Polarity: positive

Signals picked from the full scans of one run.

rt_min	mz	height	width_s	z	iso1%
3.82	378.028	8.8e1	3	-	-
3.82	667.112	7.9e1	2	1	40
3.82	811.207	7.4e1	2	-	-
3.82	792.248	6.8e1	3	-	-
3.82	373.121	6.6e1	4	-	-
3.82	325.117	6.5e1	3	-	-
3.82	174.974	6.1e1	4	-	-
3.82	207.486	4.5e1	2	-	-
3.83	411.091	1.9e2	3	-	-
3.83	412.102	4.2e1	3	-	-
3.84	919.115	1.6e2	3	-	-
3.85	381.116	4.6e1	3	-	-
3.85	487.220	3.8e1	3	-	-
3.86	532.999	1.6e2	3	-	-
3.86	423.085	6.4e1	3	-	-
3.86	382.103	5.9e1	3	-	-
3.86	385.111	4.4e1	6	-	-
3.86	219.064	4.1e1	3	-	-
3.90	154.993	3.9e1	4	-	-
3.92	102.017	4.7e1	18	-	-
3.92	182.981	3.7e1	4	-	-
3.92	130.971	1.3e2	91	-	-
3.96	440.045	1.8e2	3	-	-
3.96	224.075	7.0e1	3	-	-
3.96	386.124	6.9e1	4	-	-
3.96	795.227	6.6e1	3	-	-
3.96	595.173	4.5e1	3	-	-
3.96	664.081	3.6e1	3	-	-
3.97	611.162	1.2e2	3	-	-
3.97	425.089	1.1e2	3	-	-
3.97	411.090	8.7e1	3	-	-
3.97	418.180	6.7e1	3	-	-
3.97	433.119	6.5e1	3	-	-
3.97	338.015	5.7e1	3	-	-
3.98	182.982	4.2e1	6	-	-
4.00	225.153	6.7e1	4	-	-
4.00	539.200	5.5e1	3	-	-
4.00	163.116	3.6e1	3	-	-
4.01	440.113	1.3e2	3	-	-
4.01	189.131	4.3e1	4	-	-
